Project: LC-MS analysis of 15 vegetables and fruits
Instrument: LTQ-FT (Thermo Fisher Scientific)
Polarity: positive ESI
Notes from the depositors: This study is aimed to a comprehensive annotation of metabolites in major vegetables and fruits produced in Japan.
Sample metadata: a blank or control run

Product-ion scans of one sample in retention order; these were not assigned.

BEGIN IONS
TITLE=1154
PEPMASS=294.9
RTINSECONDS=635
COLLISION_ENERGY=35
226.9 100
249.0 13
277.1 4
250.0 2
237.2 1
253.9 1
END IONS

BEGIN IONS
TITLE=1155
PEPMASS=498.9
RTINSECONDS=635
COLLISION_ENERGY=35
430.7 100
362.8 46
226.8 8
431.3 5
481.2 4
452.7 3
453.5 3
466.2 1
471.7 1
END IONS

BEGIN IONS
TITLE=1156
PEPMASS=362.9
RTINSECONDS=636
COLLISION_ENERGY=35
226.9 100
294.9 5
158.9 5
344.3 3
333.5 1
345.3 1
END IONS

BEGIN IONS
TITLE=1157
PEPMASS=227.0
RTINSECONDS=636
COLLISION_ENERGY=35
158.8 100
90.8 11
209.0 3
END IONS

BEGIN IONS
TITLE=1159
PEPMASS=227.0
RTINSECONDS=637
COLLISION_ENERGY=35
158.8 100
90.8 10
209.0 4
211.0 1
END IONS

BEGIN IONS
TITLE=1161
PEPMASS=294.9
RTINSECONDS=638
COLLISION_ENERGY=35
226.8 100
249.0 15
277.0 8
237.2 3
250.1 3
253.9 3
267.1 2
219.3 2
234.9 1
195.1 1
209.1 1
222.9 1
END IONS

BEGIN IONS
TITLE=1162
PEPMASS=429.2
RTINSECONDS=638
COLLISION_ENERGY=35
411.5 100
393.5 43
295.4 27
317.2 23
261.5 18
289.2 16
323.4 12
371.2 12
410.6 10
159.1 10
314.9 10
253.0 9
257.2 9
217.2 8
274.9 8
203.2 8
391.5 8
383.7 7
END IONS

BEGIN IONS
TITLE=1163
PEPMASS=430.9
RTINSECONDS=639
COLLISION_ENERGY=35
362.8 100
294.8 27
226.9 19
395.0 6
216.9 5
413.3 5
412.5 4
371.0 4
261.0 3
287.5 3
372.3 3
157.9 2
327.3 2
231.4 2
271.1 2
384.9 2
177.2 2
355.2 2
END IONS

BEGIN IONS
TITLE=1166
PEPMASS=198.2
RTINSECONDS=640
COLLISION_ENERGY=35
96.8 100
82.9 85
81.0 62
121.0 52
107.0 42
92.9 41
94.9 37
111.0 37
68.9 34
128.1 31
113.9 30
99.9 28
124.9 26
180.0 24
85.9 18
109.0 16
78.9 16
156.9 15
END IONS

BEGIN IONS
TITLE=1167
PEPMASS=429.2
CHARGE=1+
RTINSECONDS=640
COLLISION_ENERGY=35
411.4 100
271.0 73
341.2 36
299.5 33
360.9 31
310.7 30
393.5 30
382.9 24
257.2 20
235.1 20
199.1 20
301.2 19
175.1 19
369.2 19
227.3 16
269.4 16
401.0 15
281.1 13
END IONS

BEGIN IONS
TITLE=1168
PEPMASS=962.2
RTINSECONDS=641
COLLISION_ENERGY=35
961.9 100
760.6 46
826.0 36
END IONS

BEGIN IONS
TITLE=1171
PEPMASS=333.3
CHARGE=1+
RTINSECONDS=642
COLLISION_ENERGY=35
193.0 100
315.2 64
117.0 56
140.9 35
256.9 31
314.6 26
291.9 23
287.3 22
197.0 18
198.8 16
139.0 13
150.9 12
285.3 11
271.0 8
237.2 8
110.1 8
305.8 8
205.0 7
END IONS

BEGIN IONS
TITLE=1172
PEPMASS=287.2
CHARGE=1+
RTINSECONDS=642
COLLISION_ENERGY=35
269.3 100
149.1 24
231.2 16
218.8 15
224.9 15
199.1 14
162.9 11
177.0 10
190.9 9
188.8 8
175.0 8
179.1 8
147.0 7
259.1 7
205.1 6
145.0 6
155.7 6
187.0 6
END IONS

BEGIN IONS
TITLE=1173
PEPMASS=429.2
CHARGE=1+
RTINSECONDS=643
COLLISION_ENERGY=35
411.3 100
382.9 63
327.5 26
270.9 25
370.5 24
281.0 22
206.6 21
220.2 20
189.3 18
393.3 17
400.9 16
360.9 16
137.0 16
261.3 15
188.3 15
173.1 15
144.9 15
387.7 15
END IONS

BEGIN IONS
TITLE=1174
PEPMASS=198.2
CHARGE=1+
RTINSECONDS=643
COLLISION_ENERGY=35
82.9 100
96.9 78
107.0 56
81.0 47
121.0 46
95.0 39
69.0 38
111.0 36
99.9 34
93.0 32
114.0 31
180.0 28
156.4 27
72.0 24
128.1 20
85.9 19
66.8 17
163.0 15
END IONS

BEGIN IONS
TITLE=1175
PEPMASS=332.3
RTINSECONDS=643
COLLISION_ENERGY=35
313.7 100
305.4 19
287.2 16
256.0 11
302.2 10
286.0 9
289.1 9
254.0 8
260.3 8
269.1 7
316.9 6
212.0 5
292.1 5
231.4 4
259.3 4
234.2 3
314.3 3
193.8 3
END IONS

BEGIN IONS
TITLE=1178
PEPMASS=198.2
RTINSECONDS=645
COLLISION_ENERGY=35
96.9 100
82.9 68
80.9 60
120.9 59
107.0 58
68.9 51
95.0 43
92.9 40
128.0 32
114.0 31
111.0 28
99.8 22
86.0 20
104.9 20
78.8 19
180.0 19
125.1 16
66.9 14
END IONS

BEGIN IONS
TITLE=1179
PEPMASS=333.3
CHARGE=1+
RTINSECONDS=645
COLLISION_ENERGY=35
193.1 100
315.0 51
116.9 36
199.0 25
140.9 24
139.1 23
245.4 21
227.2 17
257.2 16
304.9 14
333.4 13
305.6 9
124.1 9
283.7 8
134.8 8
111.0 7
131.2 7
224.5 6
END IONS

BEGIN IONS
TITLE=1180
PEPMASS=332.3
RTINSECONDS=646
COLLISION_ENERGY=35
313.8 100
314.4 30
286.8 20
285.9 15
275.3 15
235.1 13
198.1 12
296.5 11
291.2 9
304.2 8
248.1 7
255.5 6
108.8 5
180.3 5
290.3 5
196.8 5
315.9 4
276.1 4
END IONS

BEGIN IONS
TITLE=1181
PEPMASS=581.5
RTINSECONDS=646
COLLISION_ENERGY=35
534.7 100
509.2 63
562.5 52
256.9 51
486.5 50
518.7 39
488.9 38
305.1 37
513.8 36
563.5 34
177.1 34
232.9 33
314.9 26
219.0 25
438.0 23
537.8 20
518.0 17
466.9 17
END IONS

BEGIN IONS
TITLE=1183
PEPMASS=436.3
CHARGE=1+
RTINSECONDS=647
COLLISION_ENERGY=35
391.0 100
418.4 4
278.9 3
308.5 2
149.0 2
417.8 2
400.4 2
260.6 2
171.3 1
403.9 1
END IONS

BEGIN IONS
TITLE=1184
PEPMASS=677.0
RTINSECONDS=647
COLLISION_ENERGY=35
616.8 100
648.7 90
642.5 90
526.9 85
631.7 83
584.7 79
591.8 64
587.6 38
END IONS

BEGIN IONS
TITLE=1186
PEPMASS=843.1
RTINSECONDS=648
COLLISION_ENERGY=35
383.2 100
831.2 34
824.1 26
387.2 18
778.7 16
END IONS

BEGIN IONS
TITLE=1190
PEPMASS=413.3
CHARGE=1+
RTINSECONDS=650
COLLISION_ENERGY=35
301.2 100
395.3 90
367.4 13
255.2 9
188.9 8
385.3 6
392.2 6
132.9 6
372.1 5
170.9 5
340.3 5
245.2 5
159.0 5
219.0 4
350.7 4
257.4 4
307.2 3
151.1 3
END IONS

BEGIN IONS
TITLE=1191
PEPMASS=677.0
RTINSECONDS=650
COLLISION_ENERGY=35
631.5 100
592.1 41
465.4 39
648.4 37
655.2 36
599.2 29
640.5 26
659.5 18
589.2 15
352.4 14
END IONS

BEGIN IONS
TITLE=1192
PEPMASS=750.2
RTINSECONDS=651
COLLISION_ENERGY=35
713.8 100
730.0 97
733.5 53
521.0 45
357.4 33
704.4 21
689.3 14
537.7 11
703.6 11
END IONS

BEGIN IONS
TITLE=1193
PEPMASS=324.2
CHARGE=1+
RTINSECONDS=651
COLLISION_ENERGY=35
269.1 100
268.1 28
307.1 3
213.1 2
212.1 1
280.1 1
308.5 1
END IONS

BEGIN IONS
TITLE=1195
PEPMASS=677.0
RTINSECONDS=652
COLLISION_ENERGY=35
635.8 100
659.3 37
475.3 34
617.2 33
382.0 27
324.3 21
353.6 20
END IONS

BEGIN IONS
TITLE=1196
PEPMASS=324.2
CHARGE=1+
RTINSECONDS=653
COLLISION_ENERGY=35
269.1 100
268.2 31
307.1 5
308.4 3
213.0 2
212.0 2
289.2 2
280.3 2
270.1 2
265.1 1
279.6 1
297.2 1
283.0 1
END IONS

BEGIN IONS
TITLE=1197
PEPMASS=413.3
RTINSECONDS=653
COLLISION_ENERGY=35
301.2 100
395.4 85
394.8 22
273.2 12
372.4 12
170.9 10
217.4 9
189.2 8
255.2 8
175.0 7
231.3 6
179.3 6
233.2 6
220.0 5
353.3 5
212.2 5
185.5 5
328.5 5
END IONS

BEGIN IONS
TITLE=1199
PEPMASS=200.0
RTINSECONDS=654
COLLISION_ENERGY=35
158.9 100
181.8 12
111.1 5
111.9 4
83.9 4
155.8 3
172.0 2
164.1 2
92.8 2
113.9 1
96.9 1
83.0 1
93.9 1
157.1 1
82.0 1
109.0 1
176.7 1
END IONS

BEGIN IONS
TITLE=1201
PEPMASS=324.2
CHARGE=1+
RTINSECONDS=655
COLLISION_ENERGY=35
269.1 100
268.2 32
308.3 3
213.1 3
307.1 2
279.9 2
212.0 2
284.0 1
184.9 1
END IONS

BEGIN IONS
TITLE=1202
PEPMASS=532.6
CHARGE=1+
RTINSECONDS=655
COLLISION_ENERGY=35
282.4 100
514.9 17
532.6 14
283.5 12
280.3 6
490.9 5
496.1 4
352.1 3
364.0 2
487.6 2
401.2 1
491.9 1
404.2 1
263.9 1
END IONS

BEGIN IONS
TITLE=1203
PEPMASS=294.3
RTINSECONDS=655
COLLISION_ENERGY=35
249.0 100
253.8 6
252.8 5
276.1 5
173.1 3
250.9 2
204.9 1
238.9 1
236.9 1
101.0 1
125.0 1
END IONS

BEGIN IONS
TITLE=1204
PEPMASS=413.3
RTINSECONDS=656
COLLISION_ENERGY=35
301.1 100
395.4 89
157.0 12
255.3 12
173.0 11
162.9 9
261.0 9
160.0 6
159.0 6
351.5 6
325.2 6
233.2 6
340.0 6
372.0 5
299.3 5
329.3 5
239.1 5
341.4 4
END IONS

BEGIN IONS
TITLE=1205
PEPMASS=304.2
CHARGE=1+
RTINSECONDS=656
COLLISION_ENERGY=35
262.9 100
286.8 95
286.0 70
263.8 34
258.9 29
280.7 26
283.6 15
277.1 15
288.2 10
223.3 7
199.1 7
245.1 6
218.8 6
169.9 5
145.1 5
233.8 5
165.0 4
258.3 4
END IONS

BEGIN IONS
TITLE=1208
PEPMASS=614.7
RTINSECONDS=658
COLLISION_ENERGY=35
307.3 100
308.3 41
415.5 31
596.3 20
473.3 17
591.3 16
570.5 16
357.4 13
176.9 10
573.7 10
266.3 10
293.5 9
322.8 8
366.8 7
380.7 6
345.0 6
371.1 6
257.0 5
END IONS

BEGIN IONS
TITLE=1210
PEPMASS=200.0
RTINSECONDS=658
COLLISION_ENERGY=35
158.9 100
181.9 16
111.0 4
97.0 3
82.9 2
156.9 2
122.0 2
80.9 1
121.0 1
99.9 1
94.0 1
86.0 1
129.0 1
95.9 1
END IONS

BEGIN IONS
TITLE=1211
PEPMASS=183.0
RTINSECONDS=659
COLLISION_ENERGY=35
141.8 100
165.0 3
104.8 2
159.7 1
END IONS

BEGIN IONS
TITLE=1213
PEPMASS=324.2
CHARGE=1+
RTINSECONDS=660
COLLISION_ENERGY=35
268.1 100
212.0 3
279.1 1
END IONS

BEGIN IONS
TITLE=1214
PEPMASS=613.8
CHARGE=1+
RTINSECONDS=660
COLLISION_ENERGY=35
307.4 100
308.4 95
474.2 44
456.2 43
441.8 28
357.3 25
303.4 21
381.3 18
511.1 17
594.3 16
459.2 16
553.3 16
578.9 15
555.3 15
429.5 14
573.2 13
305.8 9
398.3 8
END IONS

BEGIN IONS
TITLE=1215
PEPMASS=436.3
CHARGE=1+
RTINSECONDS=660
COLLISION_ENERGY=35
392.1 100
297.1 15
390.7 13
239.2 12
419.4 8
268.4 5
188.1 5
396.2 4
263.3 3
280.0 3
217.2 3
393.3 3
160.8 3
308.5 2
243.0 2
200.2 2
420.4 2
133.0 2
END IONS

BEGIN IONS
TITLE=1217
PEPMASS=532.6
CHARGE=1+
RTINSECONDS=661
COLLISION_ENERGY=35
282.4 100
283.4 57
532.9 43
515.0 38
487.9 13
401.5 9
513.0 9
237.3 9
371.3 8
496.7 7
322.2 7
393.2 7
280.6 6
476.5 5
487.1 4
346.3 4
196.4 3
509.5 3
END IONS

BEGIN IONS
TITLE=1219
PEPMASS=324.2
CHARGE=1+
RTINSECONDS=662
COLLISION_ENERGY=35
268.1 100
212.0 3
END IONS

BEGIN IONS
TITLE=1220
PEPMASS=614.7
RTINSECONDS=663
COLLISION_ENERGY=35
596.6 100
308.5 62
597.3 39
307.6 39
412.1 35
264.8 34
488.9 25
306.6 17
568.7 17
488.0 16
353.2 16
614.6 16
454.9 12
416.0 11
578.9 11
281.3 9
518.7 8
587.9 8
END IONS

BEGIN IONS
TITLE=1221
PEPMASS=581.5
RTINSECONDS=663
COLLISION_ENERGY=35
340.7 100
562.7 94
447.3 89
265.1 62
476.6 61
454.8 42
536.2 40
525.4 38
545.9 36
534.9 32
255.0 29
553.6 27
557.4 22
517.4 22
437.2 20
227.4 18
END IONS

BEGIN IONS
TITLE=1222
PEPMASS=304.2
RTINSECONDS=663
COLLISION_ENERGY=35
262.8 100
287.0 70
286.1 38
263.9 30
258.0 18
280.7 13
277.3 9
276.0 8
205.1 6
228.2 6
246.3 6
258.8 6
303.9 6
260.1 5
215.0 4
148.0 4
198.0 4
294.9 4
END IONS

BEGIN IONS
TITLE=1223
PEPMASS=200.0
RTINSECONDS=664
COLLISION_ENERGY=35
158.9 100
181.8 19
71.9 2
176.7 2
82.9 2
111.9 1
95.9 1
81.9 1
97.9 1
163.9 1
122.0 1
END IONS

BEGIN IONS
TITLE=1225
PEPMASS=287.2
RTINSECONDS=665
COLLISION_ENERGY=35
269.1 100
225.0 35
149.0 23
199.1 21
231.0 15
226.9 13
245.3 12
177.1 11
259.3 11
187.0 11
213.0 10
271.0 10
198.5 10
161.0 10
277.5 9
158.8 9
189.1 9
108.9 8
END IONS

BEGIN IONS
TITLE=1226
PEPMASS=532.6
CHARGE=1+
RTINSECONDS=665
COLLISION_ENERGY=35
282.4 100
514.9 22
402.9 15
283.3 13
532.8 10
335.1 8
469.4 7
394.5 7
488.0 6
177.2 6
381.0 5
419.8 5
512.8 5
280.3 4
486.2 3
401.2 3
308.4 3
418.5 3
END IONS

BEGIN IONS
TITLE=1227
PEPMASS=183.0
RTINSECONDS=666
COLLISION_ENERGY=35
141.8 100
165.0 3
104.9 2
159.8 1
123.0 1
END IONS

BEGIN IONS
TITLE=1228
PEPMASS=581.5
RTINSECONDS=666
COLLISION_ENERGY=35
562.7 100
550.8 81
561.2 71
227.9 71
564.0 68
328.9 59
496.1 59
546.1 42
535.6 40
538.8 33
431.2 30
467.3 27
563.3 26
443.3 26
273.1 25
433.2 25
537.8 22
444.8 19
END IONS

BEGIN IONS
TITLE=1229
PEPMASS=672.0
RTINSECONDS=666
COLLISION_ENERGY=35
626.0 100
630.5 65
583.7 38
626.7 31
369.1 30
671.7 25
415.1 24
592.3 24
654.9 21
365.1 20
531.4 19
233.0 14
635.9 12
371.2 12
397.1 12
627.8 11
403.1 8
395.1 8
END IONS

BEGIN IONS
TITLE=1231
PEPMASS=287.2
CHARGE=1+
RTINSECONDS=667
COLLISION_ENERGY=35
269.3 100
199.0 43
225.0 43
149.1 33
245.0 27
227.1 25
259.2 25
213.3 25
203.2 21
231.1 19
222.9 19
98.9 17
268.4 16
171.1 13
177.2 13
163.1 13
161.0 12
229.2 11
END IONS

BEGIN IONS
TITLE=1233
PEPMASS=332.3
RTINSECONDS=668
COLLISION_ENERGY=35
313.8 100
290.8 34
255.9 9
286.0 8
190.3 8
314.6 7
228.1 6
225.1 4
159.1 4
252.8 4
257.9 4
317.8 4
206.2 3
199.3 3
317.0 3
288.2 3
276.7 3
305.5 2
END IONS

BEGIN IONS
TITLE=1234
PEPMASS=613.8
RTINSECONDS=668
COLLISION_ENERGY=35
307.4 100
415.3 37
306.6 32
568.9 30
308.3 27
455.3 27
568.1 24
302.2 21
397.3 20
595.4 18
265.0 15
349.4 13
219.2 13
567.2 12
514.8 11
237.3 9
325.3 8
544.6 7
END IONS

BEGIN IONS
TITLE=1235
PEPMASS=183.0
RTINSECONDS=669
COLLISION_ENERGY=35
141.8 100
165.0 3
104.9 2
END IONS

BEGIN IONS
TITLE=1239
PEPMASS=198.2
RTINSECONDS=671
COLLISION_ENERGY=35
97.0 100
82.9 93
121.0 62
106.9 56
92.9 54
68.8 53
80.9 53
99.8 50
94.9 48
113.9 37
110.9 31
180.0 30
128.0 27
84.8 21
156.6 20
139.0 18
109.0 16
163.1 16
END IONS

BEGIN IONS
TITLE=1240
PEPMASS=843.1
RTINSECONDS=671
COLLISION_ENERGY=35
770.4 100
331.1 100
561.3 84
801.7 53
823.1 50
842.7 34
END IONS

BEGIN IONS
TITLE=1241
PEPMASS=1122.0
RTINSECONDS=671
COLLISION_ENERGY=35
990.0 100
1122.1 70
877.9 44
890.0 40
879.3 19
789.9 18
991.0 13
778.1 5
654.0 5
567.0 4
766.6 3
758.1 3
645.9 3
691.5 2
970.1 2
666.1 2
441.8 2
767.4 2
END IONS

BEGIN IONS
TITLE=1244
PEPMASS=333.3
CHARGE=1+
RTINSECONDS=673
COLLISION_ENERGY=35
193.1 100
315.1 46
117.0 30
256.9 22
287.1 20
140.7 19
138.9 17
198.3 13
254.8 13
271.0 12
297.2 12
305.0 12
199.0 12
291.6 11
318.4 10
174.6 10
209.1 8
227.3 8
END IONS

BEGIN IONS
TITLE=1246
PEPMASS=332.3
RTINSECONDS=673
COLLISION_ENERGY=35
313.8 100
291.0 35
255.8 21
287.2 11
197.7 10
322.8 9
273.0 7
220.2 6
315.2 5
262.2 5
125.0 5
323.6 4
142.2 4
305.5 4
304.2 4
242.0 4
204.3 4
176.8 3
END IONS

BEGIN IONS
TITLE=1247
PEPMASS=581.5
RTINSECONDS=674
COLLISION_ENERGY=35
572.6 100
563.1 79
255.2 71
315.3 62
394.7 51
285.0 51
253.5 45
440.9 41
564.0 40
523.0 36
219.0 35
381.3 28
227.2 24
545.0 22
265.2 17
464.0 15
540.0 14
270.9 14
END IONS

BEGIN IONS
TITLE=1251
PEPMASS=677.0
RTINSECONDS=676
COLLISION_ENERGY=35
658.7 100
662.0 31
369.5 18
676.7 15
631.5 15
350.1 14
END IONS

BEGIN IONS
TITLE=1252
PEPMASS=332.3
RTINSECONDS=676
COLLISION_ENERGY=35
313.9 100
290.9 34
304.3 32
314.9 24
255.8 20
258.4 11
286.0 10
289.3 10
235.2 9
291.7 8
296.1 8
305.5 8
230.3 7
137.0 7
220.1 7
256.5 7
274.5 6
253.8 6
END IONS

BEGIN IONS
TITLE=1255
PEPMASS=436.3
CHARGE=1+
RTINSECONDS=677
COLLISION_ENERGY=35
391.0 100
256.8 3
394.9 3
417.9 2
207.5 2
158.8 2
260.3 2
419.0 1
308.2 1
190.3 1
401.0 1
436.0 1
148.9 1
END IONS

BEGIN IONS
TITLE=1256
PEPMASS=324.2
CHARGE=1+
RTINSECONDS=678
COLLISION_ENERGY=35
269.2 100
268.1 35
213.1 3
308.2 3
306.8 2
307.4 2
280.1 2
283.3 1
289.0 1
END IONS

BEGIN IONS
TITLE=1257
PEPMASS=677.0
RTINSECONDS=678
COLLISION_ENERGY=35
647.4 100
635.8 93
599.6 77
632.6 49
307.4 46
677.0 32
580.6 26
613.8 20
630.5 15
658.8 12
END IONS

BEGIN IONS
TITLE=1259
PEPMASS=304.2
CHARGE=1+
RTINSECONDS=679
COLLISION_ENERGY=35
286.7 100
262.7 83
280.8 35
263.8 23
291.7 17
259.1 12
199.0 12
236.6 8
276.9 6
129.2 6
162.2 5
216.7 5
240.9 5
138.3 5
164.9 4
166.2 3
112.5 3
202.3 3
END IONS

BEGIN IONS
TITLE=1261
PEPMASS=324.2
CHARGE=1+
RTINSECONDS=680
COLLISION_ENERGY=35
269.1 100
268.1 31
308.2 3
307.1 3
213.1 2
212.1 2
280.0 2
284.0 1
306.5 1
END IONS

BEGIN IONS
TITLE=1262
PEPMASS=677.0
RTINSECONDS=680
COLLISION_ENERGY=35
314.2 100
641.9 75
350.4 49
658.7 41
331.5 40
472.5 33
336.9 31
END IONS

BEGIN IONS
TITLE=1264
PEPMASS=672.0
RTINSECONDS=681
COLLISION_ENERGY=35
455.1 100
513.2 83
658.6 66
643.0 37
373.2 29
414.7 29
607.8 22
625.9 22
538.5 20
472.6 19
457.5 19
200.2 19
593.0 18
638.9 12
654.5 12
327.4 11
END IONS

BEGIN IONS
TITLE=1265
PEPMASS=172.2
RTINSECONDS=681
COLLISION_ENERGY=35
130.9 100
154.0 21
125.9 4
87.8 3
148.9 3
129.8 3
115.9 2
154.9 1
END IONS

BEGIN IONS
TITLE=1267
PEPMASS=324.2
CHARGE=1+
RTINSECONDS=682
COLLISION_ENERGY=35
269.1 100
268.1 33
307.1 4
308.3 3
213.2 2
185.0 1
283.4 1
284.0 1
270.2 1
212.1 1
END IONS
